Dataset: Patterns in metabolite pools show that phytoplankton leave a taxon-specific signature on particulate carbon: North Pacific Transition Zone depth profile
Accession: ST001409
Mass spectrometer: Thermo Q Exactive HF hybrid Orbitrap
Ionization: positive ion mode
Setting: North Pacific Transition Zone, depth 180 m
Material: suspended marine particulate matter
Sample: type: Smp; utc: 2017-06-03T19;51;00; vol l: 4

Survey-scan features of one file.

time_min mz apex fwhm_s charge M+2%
11.33 439.033 4.1e4 25 - -
11.33 256.263 3.7e4 171 - -
11.33 293.039 2.6e4 21 - -
11.35 113.091 6.9e4 208 - -
11.35 339.621 5.1e4 15 - -
11.35 153.091 2.9e4 42 - -
11.37 139.027 8.0e4 50 - -
11.37 227.945 4.2e4 24 - -
11.37 241.004 4.0e4 129 - -
11.37 187.108 3.5e4 106 - -
11.37 176.082 2.6e4 15 - -
11.37 124.112 2.5e4 18 - -
11.38 381.074 1.4e5 17 - -
11.38 246.022 5.0e4 16 - -
11.38 570.180 3.1e4 11 - -
11.38 192.113 3.0e4 103 - -
11.38 316.983 2.8e4 6 - -
11.38 256.166 2.7e4 18 - -
11.38 288.290 2.6e4 58 - -
11.40 359.092 6.9e4 15 - -
11.40 167.049 6.2e4 16 - -
11.40 135.048 4.3e4 83 - -
11.40 211.012 4.1e4 24 - -
11.40 96.081 2.6e4 21 - -
11.40 175.108 2.5e4 26 - -
11.41 158.027 3.0e4 63 - -
11.41 191.128 2.9e4 7 - -
11.41 175.087 2.9e4 94 - -
11.41 592.161 2.7e4 11 - -
11.43 187.075 3.9e4 14 - -
11.43 587.250 2.6e4 29 - -
11.44 106.087 1.6e5 213 - -
11.44 146.092 1.2e5 11 - -
11.44 132.066 1.1e5 11 - -
11.44 174.011 9.4e4 17 - -
11.44 152.029 8.0e4 14 - -
11.44 205.109 3.0e4 154 - -
11.44 185.960 2.8e4 12 - -
11.44 274.274 2.4e4 19 - -
11.44 165.077 2.4e4 24 - -
11.46 188.092 7.0e4 13 - -
11.46 228.123 6.5e4 105 - -
11.46 154.134 5.8e4 9 - -
11.46 184.108 4.1e4 21 - -
11.46 385.099 3.8e4 11 - -
11.46 120.091 3.7e4 54 - -
11.46 348.071 3.7e4 12 - -
11.46 231.124 2.8e4 109 - -
11.46 137.082 2.6e4 20 - -
11.48 184.011 4.3e4 9 - -
11.48 210.076 3.5e4 12 - -
11.48 159.113 3.0e4 41 - -
11.48 243.207 2.9e4 31 - -
11.49 101.060 2.7e4 9 - -
11.51 162.029 5.3e4 9 - -
11.51 351.135 3.1e4 6 - -
11.51 505.121 2.9e4 8 - -
11.51 424.186 2.9e4 27 - -
11.51 155.107 2.8e4 59 - -
11.52 214.107 4.9e4 10 - -
11.52 445.274 4.8e4 30 - -
11.52 332.076 3.7e4 12 - -
11.52 119.084 3.3e4 132 - -
11.52 144.077 3.0e4 44 - -
11.52 295.130 2.7e4 20 - -
11.52 428.276 2.5e4 11 - -
11.54 357.098 4.8e4 52 - -
11.54 128.107 3.0e4 167 - -
11.55 247.167 5.9e4 215 - -
11.55 126.075 3.8e4 84 - -
11.55 363.140 2.9e4 7 - -
11.55 182.093 2.7e4 54 - -
11.57 136.087 1.0e5 213 - -
11.57 207.124 6.5e4 137 - -
11.57 414.989 5.2e4 32 - -
11.57 110.027 3.7e4 7 - -
11.57 243.149 2.9e4 33 - -
11.57 146.081 2.7e4 16 - -
11.57 196.144 2.7e4 5 - -
11.57 194.129 2.7e4 10 - -
11.57 334.022 2.4e4 21 - -
11.57 149.071 2.4e4 35 - -
11.58 102.055 3.5e4 27 - -
11.58 162.103 3.5e4 70 - -
11.58 63.067 3.3e4 35 - -
11.58 524.143 2.6e4 6 - -
11.60 63.058 9.7e4 29 - -
11.60 167.007 4.2e4 31 - -
11.63 171.077 1.6e5 10 - -
11.63 415.213 1.4e5 10 - -
11.63 133.059 1.0e5 9 - -
11.63 169.058 8.3e4 11 - -
11.63 384.221 4.6e4 149 - -
11.63 404.176 4.6e4 9 - -
11.63 590.233 3.4e4 9 - -
11.63 298.179 3.3e4 25 - -
11.64 191.040 5.0e4 13 - -
11.64 284.160 3.7e4 19 - -
11.64 114.055 3.4e4 89 - -
11.64 165.077 3.0e4 6 - -
